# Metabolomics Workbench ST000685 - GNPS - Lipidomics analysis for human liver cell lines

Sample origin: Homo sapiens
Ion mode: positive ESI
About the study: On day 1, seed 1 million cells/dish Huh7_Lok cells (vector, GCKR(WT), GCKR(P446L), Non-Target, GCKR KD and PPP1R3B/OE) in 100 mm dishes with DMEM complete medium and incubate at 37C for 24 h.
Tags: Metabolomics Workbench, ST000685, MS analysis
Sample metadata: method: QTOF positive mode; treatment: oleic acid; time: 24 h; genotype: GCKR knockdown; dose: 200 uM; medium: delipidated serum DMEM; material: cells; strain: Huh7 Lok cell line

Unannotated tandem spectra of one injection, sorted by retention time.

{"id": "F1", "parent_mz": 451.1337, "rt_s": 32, "mz_values": [451.1333,434.2121,395.1130,391.0345,390.9341,387.1913,377.0912,331.1292,308.9345,300.9451,292.8801,286.9668,284.9693,275.0701,204.9650,144.9270,122.9648,112.8965], "intensity_values": [1.000,0.059,0.020,0.013,0.013,0.017,0.033,0.022,0.039,0.012,0.009,0.033,0.009,0.014,0.028,0.035,0.009,0.018]}

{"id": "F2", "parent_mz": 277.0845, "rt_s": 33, "mz_values": [277.0822,236.0758,235.1295,221.0772,203.0972,175.1195,157.0495,157.0137,156.9325,149.0240,136.9376,115.0368,112.8955,98.9755,96.9271,69.0370], "intensity_values": [1.000,0.054,0.052,0.053,0.025,0.035,0.148,0.011,0.044,0.119,0.052,0.043,0.506,0.052,0.061,0.007]}

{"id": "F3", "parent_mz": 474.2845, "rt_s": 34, "mz_values": [474.2782,472.7563,432.2182,416.2128,414.2109,398.2422,398.2328,392.1184,294.9249,250.1756,176.8748,136.9392,99.0921,88.1127,88.0773,60.0593,59.0627], "intensity_values": [1.000,0.034,0.044,0.023,0.173,0.047,0.009,0.018,0.027,0.031,0.015,0.013,0.009,0.772,0.024,0.016,0.070]}

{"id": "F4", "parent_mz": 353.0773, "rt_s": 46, "mz_values": [353.0789,336.2934,321.2381,321.2036,318.2954,293.2047,293.1763,279.1440,274.9767,244.1573,237.1471,236.2037,232.9161,209.1161,175.1142,139.1112,112.8954,74.0975], "intensity_values": [1.000,0.015,0.007,0.022,0.007,0.011,0.010,0.013,0.010,0.009,0.009,0.006,0.025,0.009,0.008,0.007,0.011,0.010]}

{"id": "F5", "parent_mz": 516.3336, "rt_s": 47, "mz_values": [516.3300,474.1437,472.7824,434.2593,415.2092,412.2768,410.1735,409.1892,338.8275,300.2743,102.1279,102.0926,88.1142,59.0623], "intensity_values": [1.000,0.218,0.174,0.083,0.163,0.041,0.203,0.081,0.074,0.104,0.640,0.081,0.266,0.051]}

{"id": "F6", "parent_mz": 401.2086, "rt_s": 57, "mz_values": [401.2110,341.0966,133.1016,89.1152,88.1125,59.0627], "intensity_values": [0.802,0.216,0.025,0.206,0.417,1.000]}

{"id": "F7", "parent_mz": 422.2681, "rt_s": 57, "mz_values": [422.2629,405.3544,405.1606,378.3020,377.2627,349.0964,348.1931,339.9705,334.1871,334.1768,315.0045,293.0333,250.1748,195.0781,127.1107], "intensity_values": [1.000,0.015,0.098,0.014,0.036,0.122,0.014,0.014,0.034,0.059,0.052,0.013,0.023,0.020,0.012]}

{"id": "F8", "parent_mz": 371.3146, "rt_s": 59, "mz_values": [371.3103,353.3336,353.3151,353.2328,315.1351,268.2625,266.9997,259.1865,253.1777,241.1804,147.0650,129.0540,111.0443,101.0636,83.0500,71.0868,59.0616,57.0729], "intensity_values": [0.677,0.051,0.108,0.051,0.194,0.687,0.059,0.171,0.058,0.282,0.237,0.630,0.217,0.125,0.069,0.079,1.000,0.069]}

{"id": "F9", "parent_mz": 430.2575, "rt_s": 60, "mz_values": [430.2569,413.2315,311.2945,115.0772,102.1284,88.1121], "intensity_values": [0.347,0.010,0.073,0.014,0.010,1.000]}

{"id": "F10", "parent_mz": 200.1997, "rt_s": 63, "mz_values": [200.1978,177.0425,159.0315,158.9949,158.0101,140.0018,116.9874,99.0118,98.9758,71.9535,56.9709,54.9887], "intensity_values": [0.145,0.019,0.064,0.015,0.033,0.134,0.046,0.021,1.000,0.048,0.030,0.055]}

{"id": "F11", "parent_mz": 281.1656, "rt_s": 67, "mz_values": [281.1639,263.2015,245.2228,225.1039,207.0903,206.0872,205.0831,151.0276,150.0257,149.0225,123.0347,122.0317,121.0271,107.0812,95.0886,65.0394,58.0734,57.0722], "intensity_values": [0.188,0.027,0.014,0.023,0.128,0.075,0.023,1.000,0.819,0.723,0.021,0.059,0.035,0.024,0.011,0.019,0.013,0.031]}

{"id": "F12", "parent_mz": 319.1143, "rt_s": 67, "mz_values": [319.1149,301.2931,283.2612,257.2662,256.2619,214.9506,103.0949,102.0895,88.0758,70.0662,57.0704], "intensity_values": [0.592,0.134,0.053,1.000,0.196,0.030,0.034,0.044,0.047,0.034,0.037]}

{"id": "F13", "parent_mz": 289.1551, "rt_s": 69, "mz_values": [289.1544,271.2472,271.2193,247.8955,243.2500,240.1993,187.0772,70.0660], "intensity_values": [1.000,0.154,0.077,0.110,0.073,0.163,0.096,0.078]}

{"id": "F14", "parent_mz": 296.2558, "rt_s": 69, "mz_values": [296.2553,279.2360,279.1844,279.1596,278.2381,243.1994,223.0983,205.0862,195.9169,184.0182,166.0088,149.0228,121.0264,101.0574,58.0334,57.0718], "intensity_values": [1.000,0.024,0.045,0.217,0.018,0.011,0.027,0.156,0.020,0.039,0.033,0.973,0.069,0.022,0.011,0.027]}

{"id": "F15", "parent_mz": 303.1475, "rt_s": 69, "mz_values": [303.1456,220.9704,200.9756,149.0564,144.9318,83.0867,62.9865], "intensity_values": [1.000,0.174,0.047,0.040,0.053,0.030,0.039]}

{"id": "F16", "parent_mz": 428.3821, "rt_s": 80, "mz_values": [428.3812,411.3159,411.2959,411.1857,379.2836,368.2228,309.2776,268.1489,267.1642,102.1347,102.1276,88.1132,59.0627], "intensity_values": [1.000,0.032,0.032,0.016,0.078,0.108,0.265,0.026,0.039,0.067,0.035,0.505,0.449]}

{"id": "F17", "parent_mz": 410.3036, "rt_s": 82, "mz_values": [410.2986,393.3186,393.2830,392.3126,350.1633,280.1895,278.2061,250.1767,239.1496,235.1585,221.1838,221.1716,197.1245,195.1214,192.1324,132.1399,94.0268,81.0187], "intensity_values": [1.000,0.094,0.012,0.040,0.019,0.035,0.013,0.325,0.017,0.012,0.012,0.021,0.017,0.011,0.014,0.041,0.016,0.013]}

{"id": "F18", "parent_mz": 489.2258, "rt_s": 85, "mz_values": [489.2277,471.3604,392.3366,387.1886,383.1529,383.1420,369.1827,369.1687,293.1056,263.0792,249.1203,249.1056,247.0953,209.1299,203.1066,119.0488,105.0705,103.0526], "intensity_values": [1.000,0.021,0.048,0.032,0.033,0.017,0.016,0.045,0.017,0.016,0.018,0.020,0.015,0.018,0.015,0.124,0.387,0.023]}

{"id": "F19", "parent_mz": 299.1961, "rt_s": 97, "mz_values": [299.1952,283.0470,282.2415,281.2690,281.2590,267.1942,264.2661,243.0618,238.9756,226.1568,216.9455,186.9993,153.0168,135.0052,130.9374,114.9607,96.9489,57.0721], "intensity_values": [1.000,0.016,0.021,0.016,0.031,0.019,0.010,0.143,0.014,0.023,0.049,0.403,0.039,0.018,0.285,0.017,0.025,0.036]}

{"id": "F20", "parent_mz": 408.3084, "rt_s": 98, "mz_values": [408.3097,391.3400,391.2799,391.2009,390.2928,367.1931,362.3152,278.1715,250.1787,236.1649,221.1742,195.1221,184.0759,149.0209,133.0833,89.0597,81.0178,59.0620], "intensity_values": [1.000,0.221,0.044,0.019,0.031,0.094,0.050,0.464,0.052,0.032,0.033,0.182,0.029,0.069,0.051,0.055,0.023,0.028]}

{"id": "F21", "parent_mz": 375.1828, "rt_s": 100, "mz_values": [375.1799,360.2392,359.2298,358.3136,333.9597,330.2034,316.1878,315.1648,311.1856,293.1785,256.9624,254.1720,253.1681,240.1568,239.1499,238.1400,237.1359,224.1244], "intensity_values": [1.000,0.353,0.424,0.064,0.080,0.106,0.089,0.157,0.045,0.555,0.175,0.112,0.211,0.104,0.186,0.113,0.039,0.091]}

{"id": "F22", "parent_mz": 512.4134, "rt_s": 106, "mz_values": [512.4147,510.7885,495.3865,494.3881,494.3535,452.2135,329.2975,327.2013,186.0773,185.0754,184.0722,177.1131,133.0841,124.9998,104.1053,89.0594,86.0998,57.0746], "intensity_values": [1.000,0.026,0.453,0.041,0.083,0.024,0.036,0.083,0.335,0.520,0.943,0.069,0.060,0.047,0.021,0.028,0.035,0.053]}

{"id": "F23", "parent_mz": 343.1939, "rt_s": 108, "mz_values": [343.1934,327.0789,327.0109,325.2844,302.1436,301.1419,283.2421,283.1011,282.2808,269.1375,245.0822,240.2336,193.0524,167.0361,163.0749,139.0016,105.0337,105.0025], "intensity_values": [1.000,0.035,0.030,0.014,0.206,0.051,0.011,0.019,0.012,0.010,0.016,0.019,0.010,0.011,0.176,0.013,0.038,0.012]}

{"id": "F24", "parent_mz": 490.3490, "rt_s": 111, "mz_values": [490.3477,473.2604,455.3309,327.2846,326.2106,213.1387,173.1320,59.0610], "intensity_values": [1.000,0.131,0.103,0.033,0.011,0.026,0.008,0.418]}

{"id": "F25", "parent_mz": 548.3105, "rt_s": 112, "mz_values": [548.3091,546.5409,530.3599,492.2721,489.2362,487.2190,327.2923,184.0720,162.9535,104.1062,86.0975], "intensity_values": [1.000,0.009,0.010,0.012,0.272,0.011,0.009,0.123,0.037,0.013,0.011]}

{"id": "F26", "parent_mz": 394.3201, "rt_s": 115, "mz_values": [394.3197,377.3436,377.3246,377.2631,334.1739,278.2094,277.1985,266.2861,264.1816,263.1809,262.1785,195.1215,151.0930,150.0271,149.0279,133.0848,89.0596,57.0770], "intensity_values": [1.000,0.056,0.408,0.166,0.141,0.072,0.080,0.047,0.244,0.198,0.195,0.368,0.136,0.106,0.088,0.131,0.068,0.058]}

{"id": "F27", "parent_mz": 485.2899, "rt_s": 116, "mz_values": [485.2848,189.1124,171.0988,133.1001,91.0558], "intensity_values": [0.891,0.035,0.066,1.000,0.073]}

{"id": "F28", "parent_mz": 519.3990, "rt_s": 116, "mz_values": [519.4045,510.3653,492.3301,483.1975,475.3733,460.2557,442.3217,437.1825,381.2990,327.2866,184.0725,159.0643,125.0002,120.0859,119.0895,105.0652,88.1120], "intensity_values": [0.415,0.265,0.130,0.064,0.192,0.126,0.062,0.092,0.086,0.066,1.000,0.129,0.291,0.048,0.080,0.030,0.511]}

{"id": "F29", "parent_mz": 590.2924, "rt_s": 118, "mz_values": [590.2950,540.3016,532.3362,473.2633,327.2881,146.9800,104.1084], "intensity_values": [1.000,0.011,0.947,0.523,0.035,0.028,0.044]}

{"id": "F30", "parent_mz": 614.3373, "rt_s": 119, "mz_values": [614.3410,597.4542,554.3215,532.3378,511.2367,495.2481,473.2652,451.2205,415.2545,336.1362,327.2896,262.0815,177.1112,146.9822,105.1112,104.1072], "intensity_values": [0.641,0.021,0.107,1.000,0.034,0.012,0.485,0.290,0.031,0.011,0.013,0.025,0.015,0.015,0.017,0.160]}

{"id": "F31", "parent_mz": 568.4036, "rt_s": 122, "mz_values": [568.4059,551.4471,510.3527,509.2580,492.3427,184.0723,104.1069], "intensity_values": [0.130,0.012,1.000,0.012,0.057,0.142,0.034]}

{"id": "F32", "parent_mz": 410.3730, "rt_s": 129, "mz_values": [410.3742,393.3524,392.3565,392.2255,387.1730,369.1657,352.3243,280.1547,132.1375,59.0912,59.0625], "intensity_values": [1.000,0.010,0.007,0.016,0.007,0.018,0.009,0.008,0.012,0.008,0.591]}

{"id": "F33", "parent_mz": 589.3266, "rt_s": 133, "mz_values": [589.3238,554.3766,529.1772,529.1194,529.0872,469.1622,447.3517,442.3242,441.3221,426.3274,414.2918,311.2559,213.1104,185.0800,59.0621], "intensity_values": [1.000,0.023,0.025,0.006,0.018,0.010,0.008,0.024,0.009,0.034,0.007,0.020,0.005,0.007,0.115]}

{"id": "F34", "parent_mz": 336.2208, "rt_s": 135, "mz_values": [331.2170,319.2960,313.2038,301.2848,295.1927,295.1492,277.1706,268.2672,258.0096,89.0586,85.1026,55.0551], "intensity_values": [0.141,0.313,0.466,0.018,1.000,0.035,0.017,0.118,0.050,0.019,0.019,0.023]}

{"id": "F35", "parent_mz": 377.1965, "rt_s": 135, "mz_values": [377.1970,360.2472,354.2267,336.2195,336.1876,331.2139,317.2083,317.1820,317.1228,317.0202,313.2032,298.8925,295.1937,274.9759,256.9644,246.9956,235.0714,98.9736], "intensity_values": [1.000,0.028,0.099,0.134,0.027,0.026,0.053,0.040,0.027,0.116,0.521,0.052,0.891,0.216,0.839,0.024,0.034,0.015]}

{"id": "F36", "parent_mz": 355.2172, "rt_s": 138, "mz_values": [355.2209,338.3070,338.2301,337.3121,337.2711,331.2146,323.2571,313.2044,295.2621,295.1946,263.2349,245.2266,243.0569,234.9016,225.1131,199.0723,165.0701,133.0997], "intensity_values": [0.439,0.064,0.038,0.039,0.081,0.058,0.037,0.439,0.049,1.000,0.089,0.040,0.038,0.048,0.032,0.035,0.043,0.042]}

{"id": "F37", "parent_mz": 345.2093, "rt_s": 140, "mz_values": [345.2091,328.0805,328.0138,327.1957,303.1720,285.1650,262.9810,252.0478,244.9328,229.1004,225.1184,181.0121,153.0224,134.0877,104.9907,98.9848,71.9518,58.0667], "intensity_values": [1.000,0.133,0.063,0.016,0.009,0.064,0.237,0.010,0.013,0.025,0.010,0.014,0.010,0.009,0.031,0.017,0.012,0.012]}

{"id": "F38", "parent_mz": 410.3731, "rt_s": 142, "mz_values": [410.3737,393.3635,393.3165,393.2885,392.3411,368.3283,350.1270,328.2291,327.2167,301.1403,280.1580,150.0277,149.0217,132.1348,113.1326,88.1123,59.0626], "intensity_values": [1.000,0.059,0.044,0.044,0.015,0.057,0.028,0.719,0.094,0.013,0.037,0.033,0.118,0.017,0.008,0.012,0.415]}

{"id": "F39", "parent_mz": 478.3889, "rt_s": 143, "mz_values": [469.8370,461.3958,461.3393,437.2271,437.1910,437.1225,418.2601,418.1858,371.0997,365.2429,355.0787,250.1746,197.1270,123.1183,88.1136], "intensity_values": [0.100,0.198,0.025,0.120,0.201,0.048,0.047,0.369,0.037,0.022,0.065,0.079,0.016,0.051,1.000]}

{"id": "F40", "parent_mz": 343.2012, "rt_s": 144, "mz_values": [343.2015,325.3319,302.1659,302.1434,301.1367,283.2787,283.2193,283.0507,183.0818,174.9746,167.0921,163.0751,121.0676,105.0682,105.0344,102.1299,95.0894,71.0911], "intensity_values": [1.000,0.010,0.010,0.310,0.050,0.039,0.019,0.039,0.023,0.015,0.015,0.205,0.013,0.041,0.023,0.006,0.022,0.015]}

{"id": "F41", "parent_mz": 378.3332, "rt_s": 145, "mz_values": [378.3335,361.2992,355.1968,354.2000,343.1992,337.1858,336.1830,335.1597,256.9699,122.0580,100.1133], "intensity_values": [1.000,0.026,0.031,0.013,0.014,0.120,0.017,0.019,0.024,0.006,0.008]}

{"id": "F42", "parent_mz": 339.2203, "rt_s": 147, "mz_values": [339.2195,322.3159,321.2767,321.2344,321.2090,304.3078,279.2301,274.9708,256.9616,179.1162,171.0328,122.9735,121.1026,114.9592,71.0881], "intensity_values": [0.578,0.100,0.020,0.040,1.000,0.117,0.019,0.018,0.170,0.045,0.044,0.012,0.037,0.098,0.019]}

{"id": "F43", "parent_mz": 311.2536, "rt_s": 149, "mz_values": [311.2528,294.1950,293.2914,282.2791,269.2297,221.1173,162.1247,139.1113,123.0816,107.0858,82.0737,73.0786,69.0726,68.0605,56.0514], "intensity_values": [0.215,0.023,0.064,1.000,0.070,0.020,0.024,0.015,0.011,0.024,0.018,0.014,0.011,0.011,0.012]}

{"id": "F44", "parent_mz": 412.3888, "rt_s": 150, "mz_values": [412.3910,377.3442,376.3182,371.2243,335.1731,327.2214,121.1011,88.1154,59.0625], "intensity_values": [1.000,0.133,0.457,0.166,0.063,0.021,0.013,0.043,0.499]}

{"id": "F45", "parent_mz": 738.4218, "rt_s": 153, "mz_values": [738.4233,736.0360,736.0022,660.2889,659.2855,637.3024,581.2434,525.1788,102.1279,102.0911], "intensity_values": [1.000,0.011,0.005,0.016,0.091,0.179,0.087,0.017,0.250,0.028]}

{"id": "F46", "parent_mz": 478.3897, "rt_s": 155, "mz_values": [478.3871,386.3910,88.1130], "intensity_values": [0.530,0.083,1.000]}

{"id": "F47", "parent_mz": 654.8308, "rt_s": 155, "mz_values": [638.3088,637.3052,582.2466,581.2420,526.1837,525.1791,469.1177,394.0894,393.0854,337.0232], "intensity_values": [1.000,0.177,0.399,0.171,0.097,0.055,0.012,0.012,0.023,0.023]}

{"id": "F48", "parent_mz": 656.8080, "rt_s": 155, "mz_values": [656.8101,654.3312,648.2944,640.3120,639.3088,638.3061,637.3036,584.2497,583.2485,582.2466,581.2404,528.1872,527.1863,526.1807,525.1772,394.0927,393.0837,337.0203], "intensity_values": [0.181,0.115,0.026,0.534,0.246,0.189,1.000,0.161,0.104,0.125,0.329,0.026,0.029,0.034,0.092,0.021,0.032,0.031]}

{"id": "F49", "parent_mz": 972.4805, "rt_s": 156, "mz_values": [972.4832,655.3356,654.3311,638.3088,637.3049,582.2443,581.2419,525.1799], "intensity_values": [0.188,0.049,0.256,0.149,1.000,0.021,0.127,0.013]}

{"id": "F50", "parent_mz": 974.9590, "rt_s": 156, "mz_values": [974.9574,966.9531,966.4473,660.2884,659.2861,656.8099,655.3373,654.3315,639.3127,638.3077,637.3051,635.2640,582.2508,581.2439,525.1777,338.9694], "intensity_values": [0.654,0.014,0.029,0.124,0.802,0.016,0.040,0.181,0.013,0.187,1.000,0.012,0.026,0.171,0.016,0.010]}

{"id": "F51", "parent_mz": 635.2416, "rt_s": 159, "mz_values": [618.4288,617.4366,617.3964,581.2434,575.2500,575.2128,494.3890,393.0869,292.1644,250.1789], "intensity_values": [0.178,0.071,0.284,1.000,0.275,0.275,0.891,0.113,0.562,0.136]}

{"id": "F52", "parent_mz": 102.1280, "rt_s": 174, "mz_values": [102.1292,84.0825,74.0983,60.0834,60.0471,58.0675,57.0736], "intensity_values": [0.921,0.016,0.032,0.328,1.000,0.060,0.017]}

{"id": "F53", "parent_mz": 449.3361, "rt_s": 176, "mz_values": [449.3344,431.4106,431.3417,414.3439,386.3475,367.1046,286.2532,114.0583,59.0626,58.8874], "intensity_values": [1.000,0.032,0.048,0.105,0.041,0.059,0.052,0.017,0.935,0.018]}

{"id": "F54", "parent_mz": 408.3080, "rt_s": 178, "mz_values": [408.3090,406.2932,362.3025,266.1727,250.1777,249.1699,248.1611,236.1616,222.1823,221.1750,220.1665,206.1508,192.1350,178.1194,164.1034,150.0878,94.0266,81.0198], "intensity_values": [0.566,0.202,0.250,0.369,1.000,0.032,0.063,0.038,0.054,0.644,0.072,0.093,0.063,0.082,0.065,0.045,0.064,0.120]}

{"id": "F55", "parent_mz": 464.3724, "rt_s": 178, "mz_values": [464.3655,446.8457,171.1361,88.1110,74.0969], "intensity_values": [1.000,0.161,0.119,0.170,0.458]}

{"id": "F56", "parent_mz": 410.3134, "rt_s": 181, "mz_values": [410.3125,408.2991,364.3089,268.1779,267.1763,252.1822,251.1796,250.1761,249.1655,223.1802,222.1773,221.1717,220.1682,207.1566,194.1407,178.1201,165.1080,81.0198], "intensity_values": [1.000,0.250,0.322,0.439,0.180,0.491,0.606,0.491,0.087,0.391,0.457,0.427,0.112,0.115,0.070,0.109,0.107,0.173]}

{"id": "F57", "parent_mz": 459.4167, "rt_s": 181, "mz_values": [459.4166,399.3239,301.1375,88.1151,74.0974], "intensity_values": [0.873,0.017,0.178,0.016,1.000]}

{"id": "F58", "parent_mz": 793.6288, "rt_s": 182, "mz_values": [793.6262,408.3064,407.0053,406.2900,362.3019,266.1709,250.1763,249.1659,236.1602,222.1834,221.1735,220.1647,206.1502,192.1349,178.1180,164.1015,150.0858,81.0179], "intensity_values": [0.329,1.000,0.011,0.104,0.107,0.157,0.322,0.022,0.022,0.021,0.303,0.023,0.021,0.013,0.014,0.012,0.018,0.013]}

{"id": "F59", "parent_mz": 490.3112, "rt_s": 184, "mz_values": [490.3133,472.7761,408.3090,406.2914,362.2933,266.1710,250.1783,249.1710,222.1817,221.1745,220.1689,206.1534,178.1348,164.1058,104.9898,100.1110,94.0266,81.0178], "intensity_values": [0.842,0.071,1.000,0.066,0.031,0.441,0.881,0.078,0.024,0.325,0.146,0.035,0.087,0.063,0.025,0.049,0.016,0.103]}

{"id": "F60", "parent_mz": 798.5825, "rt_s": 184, "mz_values": [798.5858,413.2928,413.2663,408.3083,406.2937,391.2845,362.3026,301.1422,279.1580,266.1719,261.1467,250.1770,249.1687,236.1611,222.1807,221.1737,220.1667,149.0209], "intensity_values": [0.557,0.029,0.292,1.000,0.096,0.063,0.097,0.022,0.013,0.132,0.019,0.316,0.024,0.018,0.024,0.266,0.043,0.018]}
